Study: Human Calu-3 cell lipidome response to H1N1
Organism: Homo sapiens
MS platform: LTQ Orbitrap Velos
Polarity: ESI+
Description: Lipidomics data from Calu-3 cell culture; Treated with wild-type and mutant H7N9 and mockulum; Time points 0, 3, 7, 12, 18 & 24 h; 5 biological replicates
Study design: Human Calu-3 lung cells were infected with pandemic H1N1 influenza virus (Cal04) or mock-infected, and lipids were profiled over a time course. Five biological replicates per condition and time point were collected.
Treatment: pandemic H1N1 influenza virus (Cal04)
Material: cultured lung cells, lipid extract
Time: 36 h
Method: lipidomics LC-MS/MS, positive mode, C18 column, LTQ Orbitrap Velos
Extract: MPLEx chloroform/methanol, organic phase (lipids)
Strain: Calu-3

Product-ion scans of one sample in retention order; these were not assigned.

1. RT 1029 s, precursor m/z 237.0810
<pre>
105.032:3%
116.967:80%
117.069:2%
134.977:10%
152.988:3%
195.034:100%
237.077:37%
</pre>

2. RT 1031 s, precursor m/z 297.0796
<pre>
123.117:2%
141.061:3%
151.148:2%
165.203:2%
167.030:4%
181.144:10%
193.177:6%
205.178:7%
219.020:77%
237.020:4%
251.180:3%
261.259:11%
269.268:3%
279.159:58%
279.770:2%
281.025:100%
</pre>

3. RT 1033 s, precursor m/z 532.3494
<pre>
389.335:4%
390.332:3%
391.243:15%
431.224:22%
487.282:100%
514.248:3%
515.399:11%
</pre>

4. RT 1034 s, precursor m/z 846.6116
<pre>
562.220:7%
564.264:11%
605.643:3%
639.591:3%
659.752:2%
661.657:100%
662.499:3%
663.495:5%
729.679:2%
748.644:3%
759.616:10%
760.937:5%
761.637:2%
828.304:7%
829.370:3%
837.486:2%
</pre>

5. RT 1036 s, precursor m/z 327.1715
<pre>
105.121:4%
183.149:2%
205.139:7%
207.059:100%
223.078:5%
231.086:12%
249.082:7%
250.965:20%
266.963:4%
309.171:57%
</pre>

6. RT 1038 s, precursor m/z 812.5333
<pre>
207.942:76%
341.355:3%
454.281:7%
528.318:6%
546.465:2%
548.312:4%
576.609:2%
580.436:2%
601.632:2%
605.573:54%
606.248:4%
627.590:68%
628.413:3%
645.722:6%
664.652:2%
714.597:53%
715.461:4%
724.826:6%
725.643:100%
727.403:3%
749.541:3%
752.728:3%
768.460:5%
775.348:3%
785.348:2%
794.710:4%
795.556:5%
803.275:4%
</pre>

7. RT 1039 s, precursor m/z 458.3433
<pre>
93.069:3%
121.063:96%
133.084:100%
147.079:15%
149.094:3%
163.072:2%
165.089:86%
177.110:13%
191.103:3%
209.115:38%
227.125:11%
247.203:36%
271.151:8%
291.229:50%
315.177:68%
441.315:4%
</pre>

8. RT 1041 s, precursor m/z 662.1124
<pre>
170.108:17%
183.994:2%
198.068:100%
291.296:4%
317.326:2%
364.991:2%
491.257:5%
529.373:3%
531.530:3%
542.349:6%
574.953:3%
577.285:3%
590.577:4%
599.065:3%
600.149:3%
601.166:6%
602.149:7%
604.406:5%
617.459:12%
624.260:2%
627.374:3%
634.868:2%
643.806:9%
644.539:8%
</pre>

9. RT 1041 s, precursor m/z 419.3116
<pre>
117.068:31%
121.065:6%
135.079:8%
147.945:6%
149.022:100%
195.018:6%
207.127:6%
221.843:6%
230.025:6%
265.248:11%
343.828:7%
396.449:7%
402.971:6%
</pre>

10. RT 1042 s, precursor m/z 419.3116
<pre>
85.122:9%
127.079:56%
148.991:18%
167.112:3%
224.983:6%
265.200:11%
275.065:100%
293.144:43%
298.351:2%
307.157:7%
321.331:3%
331.210:3%
332.306:4%
341.038:2%
345.342:4%
356.236:2%
358.880:10%
363.108:6%
383.280:6%
401.366:34%
402.375:8%
410.801:34%
</pre>

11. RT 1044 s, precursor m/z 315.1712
<pre>
116.980:100%
121.009:3%
193.039:18%
195.026:10%
297.091:13%
</pre>

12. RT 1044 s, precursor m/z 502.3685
<pre>
93.069:4%
105.069:3%
119.084:7%
121.063:34%
121.100:5%
129.054:4%
131.084:3%
133.084:100%
147.079:9%
149.094:4%
163.109:3%
165.089:66%
177.110:30%
203.177:9%
209.115:30%
216.059:3%
221.135:4%
247.203:31%
269.224:6%
271.150:11%
273.216:3%
291.228:67%
315.176:7%
330.275:5%
335.254:8%
359.202:71%
361.270:77%
485.341:18%
</pre>

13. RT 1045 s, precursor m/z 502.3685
<pre>
361.259:20%
484.347:20%
485.338:100%
485.938:3%
</pre>

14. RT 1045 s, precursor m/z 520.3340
<pre>
104.106:37%
113.058:11%
184.071:100%
337.270:2%
502.322:6%
520.332:9%
</pre>

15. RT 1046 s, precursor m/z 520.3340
<pre>
184.121:33%
373.320:2%
462.422:2%
502.389:100%
503.314:26%
511.896:2%
</pre>

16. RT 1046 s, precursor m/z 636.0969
<pre>
102.860:6%
109.063:8%
112.075:100%
157.970:6%
172.094:31%
184.071:23%
225.063:7%
312.206:7%
327.313:6%
368.189:8%
462.981:9%
473.302:38%
474.301:9%
517.043:11%
551.242:7%
573.059:15%
575.249:12%
576.083:15%
611.163:8%
613.664:7%
</pre>

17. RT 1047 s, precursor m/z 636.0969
<pre>
454.795:2%
495.222:2%
543.466:4%
559.389:2%
570.583:2%
573.062:7%
574.493:2%
575.338:15%
576.142:13%
577.067:2%
578.327:3%
580.458:3%
589.967:2%
591.430:6%
601.068:41%
618.355:39%
619.260:100%
</pre>

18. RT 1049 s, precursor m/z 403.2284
<pre>
273.011:4%
283.233:3%
329.085:100%
343.113:3%
347.210:2%
357.167:4%
361.258:11%
371.080:11%
385.214:25%
386.133:6%
</pre>

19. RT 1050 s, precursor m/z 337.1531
<pre>
105.072:4%
125.147:7%
143.163:4%
147.113:4%
175.193:4%
193.215:6%
196.937:11%
216.087:3%
223.242:7%
225.133:5%
231.115:6%
233.173:6%
241.092:7%
245.299:7%
249.174:10%
253.127:4%
263.230:7%
264.980:3%
271.098:5%
273.182:4%
277.197:23%
279.195:18%
291.246:12%
295.239:26%
301.216:20%
304.293:3%
319.264:100%
320.233:11%
</pre>

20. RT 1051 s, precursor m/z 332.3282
<pre>
91.053:2%
119.084:67%
136.111:3%
212.235:19%
214.250:3%
290.245:1%
332.328:100%
</pre>

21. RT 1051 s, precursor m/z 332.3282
<pre>
119.037:66%
136.172:3%
212.200:100%
214.223:26%
290.284:12%
314.224:4%
315.225:8%
</pre>

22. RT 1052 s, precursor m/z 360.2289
<pre>
108.134:4%
117.068:5%
117.846:4%
119.084:51%
164.141:7%
219.948:4%
229.920:11%
231.915:5%
239.915:4%
240.265:15%
269.963:28%
271.960:10%
280.809:4%
282.117:10%
302.841:5%
304.950:4%
304.978:4%
318.860:5%
319.855:11%
320.851:100%
330.847:24%
</pre>

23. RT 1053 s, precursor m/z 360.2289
<pre>
164.115:11%
165.189:8%
173.104:7%
175.031:6%
194.076:7%
210.158:6%
227.242:6%
240.180:18%
241.234:13%
249.202:6%
259.181:6%
268.990:10%
272.228:7%
282.249:6%
300.165:11%
300.860:6%
302.346:8%
304.310:7%
314.133:16%
315.176:100%
316.052:31%
318.042:19%
324.349:9%
325.229:30%
342.289:77%
343.224:49%
344.089:27%
349.018:11%
</pre>

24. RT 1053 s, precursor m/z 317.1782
<pre>
91.053:10%
92.057:7%
106.085:12%
107.089:3%
117.069:90%
118.072:100%
119.075:30%
255.229:5%
256.233:4%
</pre>

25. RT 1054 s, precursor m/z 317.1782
<pre>
116.972:89%
118.009:100%
119.010:25%
193.122:8%
194.141:18%
195.038:21%
196.149:7%
197.096:6%
239.287:2%
256.233:2%
297.135:3%
299.165:33%
</pre>

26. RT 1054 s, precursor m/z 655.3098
<pre>
146.980:5%
147.116:2%
175.014:9%
181.024:50%
227.045:9%
231.076:3%
239.045:4%
251.043:10%
257.054:6%
283.106:18%
307.106:37%
313.116:61%
331.127:6%
363.168:47%
369.179:46%
431.061:2%
487.122:29%
517.343:4%
543.184:100%
599.246:29%
655.308:4%
</pre>

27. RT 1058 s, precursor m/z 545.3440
<pre>
184.014:21%
208.009:16%
238.934:6%
296.324:5%
362.293:6%
363.125:7%
387.187:7%
433.283:20%
434.365:10%
441.408:30%
460.320:9%
464.274:9%
469.367:16%
485.203:100%
486.346:24%
487.354:17%
489.250:12%
498.187:7%
501.276:8%
502.018:13%
509.609:11%
515.798:7%
518.349:9%
526.793:34%
527.438:57%
528.374:39%
535.529:7%
536.880:18%
</pre>

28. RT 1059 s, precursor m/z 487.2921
<pre>
146.980:2%
319.106:19%
375.168:100%
428.250:2%
431.229:15%
</pre>

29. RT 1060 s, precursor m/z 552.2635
<pre>
103.038:13%
119.085:2%
120.965:61%
145.996:5%
157.048:3%
164.007:74%
176.990:3%
184.071:7%
203.177:4%
222.995:6%
269.223:2%
389.264:18%
411.246:100%
463.216:37%
509.221:43%
552.262:4%
</pre>

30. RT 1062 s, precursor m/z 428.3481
<pre>
129.045:3%
129.980:2%
141.042:3%
208.928:13%
269.163:22%
270.095:24%
271.251:2%
287.268:4%
288.229:4%
309.312:4%
311.272:2%
318.888:100%
324.153:2%
327.344:2%
341.006:4%
343.261:6%
392.818:4%
410.155:12%
411.270:3%
</pre>

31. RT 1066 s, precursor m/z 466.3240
<pre>
104.106:26%
124.999:2%
181.024:7%
184.071:12%
185.075:1%
240.096:11%
325.270:5%
466.323:100%
</pre>

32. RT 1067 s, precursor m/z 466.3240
<pre>
125.160:2%
181.072:15%
184.118:7%
185.101:3%
227.229:4%
240.144:26%
325.353:77%
359.354:2%
381.060:4%
385.155:2%
388.446:2%
404.137:2%
405.945:5%
407.296:5%
408.777:3%
420.339:2%
421.519:8%
430.524:2%
434.302:3%
448.266:35%
449.463:36%
458.061:2%
466.326:100%
</pre>

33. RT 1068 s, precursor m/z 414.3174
<pre>
105.033:8%
110.018:5%
111.043:12%
121.063:19%
128.952:9%
134.939:6%
165.089:17%
189.015:7%
256.827:6%
262.045:6%
267.085:5%
271.151:25%
302.141:12%
325.271:8%
326.922:9%
326.962:23%
344.973:100%
370.239:7%
</pre>

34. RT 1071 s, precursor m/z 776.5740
<pre>
172.127:2%
184.131:5%
285.086:3%
390.347:3%
408.266:2%
515.679:5%
516.501:3%
580.438:2%
591.640:100%
635.707:3%
647.679:3%
672.369:2%
678.481:3%
686.515:3%
687.166:4%
691.328:6%
712.122:3%
713.386:5%
717.318:7%
732.615:4%
733.288:3%
734.259:2%
758.524:18%
759.616:36%
</pre>

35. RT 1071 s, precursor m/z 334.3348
<pre>
119.084:17%
120.088:21%
121.091:6%
212.235:2%
213.238:6%
214.241:4%
215.254:1%
316.280:1%
334.334:100%
</pre>

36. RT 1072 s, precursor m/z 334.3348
<pre>
113.078:6%
119.064:30%
120.023:35%
121.094:9%
124.009:4%
145.078:3%
150.956:6%
184.992:4%
213.262:55%
214.201:57%
215.230:28%
216.255:11%
222.273:7%
228.164:5%
247.066:13%
250.062:9%
260.073:4%
274.027:16%
274.973:11%
276.046:11%
276.770:5%
288.294:3%
289.962:10%
292.216:7%
302.053:10%
306.276:3%
316.227:100%
317.258:45%
</pre>

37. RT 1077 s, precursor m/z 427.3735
<pre>
95.085:10%
97.101:2%
101.059:52%
105.032:6%
105.068:2%
109.100:6%
111.043:100%
111.116:2%
123.116:4%
129.053:54%
147.063:4%
185.078:3%
225.219:2%
269.208:4%
299.257:2%
</pre>

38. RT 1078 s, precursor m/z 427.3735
<pre>
111.057:5%
129.011:11%
141.116:3%
185.095:5%
251.199:2%
269.173:100%
287.224:22%
367.275:3%
409.295:7%
410.345:3%
427.370:3%
</pre>

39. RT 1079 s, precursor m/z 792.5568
<pre>
275.167:5%
562.826:8%
568.465:9%
575.142:6%
595.892:4%
605.705:11%
606.666:28%
607.619:100%
612.146:13%
633.709:4%
634.617:6%
645.954:4%
651.612:12%
673.478:4%
679.007:10%
695.545:6%
705.635:30%
707.338:7%
708.389:10%
715.149:4%
733.669:9%
746.459:4%
747.267:8%
748.288:4%
756.304:7%
774.579:14%
775.688:24%
783.665:4%
</pre>

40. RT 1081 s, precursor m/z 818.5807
<pre>
308.350:4%
367.317:4%
436.060:5%
443.413:5%
490.702:5%
508.368:4%
534.637:4%
558.494:4%
573.672:4%
577.632:5%
580.342:5%
591.554:7%
609.792:3%
633.663:100%
659.677:6%
681.506:5%
687.425:6%
699.523:5%
701.368:4%
720.706:6%
728.350:4%
731.523:45%
755.461:4%
759.312:11%
775.339:3%
790.585:5%
800.169:25%
801.431:51%
</pre>

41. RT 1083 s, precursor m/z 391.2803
<pre>
113.077:33%
148.962:89%
166.955:18%
261.088:23%
279.116:100%
373.235:7%
</pre>

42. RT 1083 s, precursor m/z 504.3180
<pre>
103.065:4%
104.106:9%
106.871:5%
108.043:36%
156.868:5%
166.145:5%
167.978:6%
233.091:7%
234.093:5%
251.101:37%
252.104:22%
297.061:21%
298.064:15%
314.309:5%
314.335:5%
344.737:5%
359.013:5%
375.168:100%
431.229:72%
487.292:16%
</pre>

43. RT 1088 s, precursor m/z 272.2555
<pre>
212.065:3%
227.209:3%
229.050:3%
244.286:8%
254.290:17%
255.155:100%
</pre>

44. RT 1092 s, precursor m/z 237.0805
<pre>
116.967:82%
117.069:3%
133.063:10%
134.977:11%
152.987:3%
195.034:100%
237.081:6%
</pre>

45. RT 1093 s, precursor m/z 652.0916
<pre>
115.074:41%
117.965:3%
133.085:6%
143.069:100%
171.063:27%
184.071:24%
195.031:4%
425.238:3%
523.851:4%
547.047:9%
</pre>

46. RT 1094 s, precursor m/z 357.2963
<pre>
91.053:29%
105.032:28%
115.038:46%
117.069:79%
128.952:2%
131.084:11%
133.063:34%
141.069:2%
193.099:6%
208.108:2%
209.912:4%
217.098:8%
219.114:17%
227.923:49%
229.133:2%
237.125:20%
237.918:15%
267.965:27%
268.984:3%
276.812:8%
279.953:4%
286.808:4%
287.004:5%
298.846:3%
316.855:100%
317.860:5%
326.849:30%
339.224:3%
</pre>

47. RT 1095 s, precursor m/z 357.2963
<pre>
105.117:2%
113.143:8%
115.019:41%
117.063:2%
132.966:18%
163.036:4%
219.091:7%
227.193:18%
235.118:7%
237.095:30%
245.099:100%
265.252:2%
267.055:2%
275.157:2%
281.265:2%
283.088:3%
299.289:3%
300.836:2%
315.283:2%
321.179:4%
339.156:42%
340.245:8%
</pre>

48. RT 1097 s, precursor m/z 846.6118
<pre>
369.366:3%
488.399:2%
494.267:2%
562.268:3%
564.389:6%
639.638:3%
661.612:100%
662.839:3%
759.550:13%
783.403:2%
787.670:2%
828.501:9%
829.703:5%
</pre>

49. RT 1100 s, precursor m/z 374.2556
<pre>
133.052:100%
182.048:6%
231.188:6%
233.098:12%
239.225:40%
242.270:83%
252.119:5%
253.243:14%
255.287:46%
256.085:4%
263.158:4%
270.164:5%
311.094:12%
314.152:6%
315.290:9%
316.112:11%
318.128:12%
328.272:7%
329.130:19%
330.161:19%
332.154:7%
338.247:8%
339.280:11%
353.427:5%
356.173:68%
357.239:65%
358.162:15%
359.243:52%
</pre>

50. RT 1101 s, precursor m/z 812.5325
<pre>
207.895:86%
454.212:8%
485.316:3%
500.373:2%
605.552:90%
606.525:4%
627.576:61%
645.577:8%
650.466:3%
692.482:2%
706.033:4%
714.655:62%
725.621:100%
726.455:4%
727.258:4%
794.589:11%
795.583:5%
806.136:4%
</pre>

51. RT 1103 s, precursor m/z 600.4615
<pre>
90.975:2%
97.100:4%
111.115:2%
117.090:7%
133.084:100%
167.978:21%
176.990:9%
177.110:21%
184.072:6%
185.987:4%
186.074:2%
200.910:2%
202.073:2%
226.021:3%
294.987:2%
435.149:2%
489.231:46%
490.235:7%
511.212:15%
512.215:3%
520.231:2%
554.254:24%
</pre>
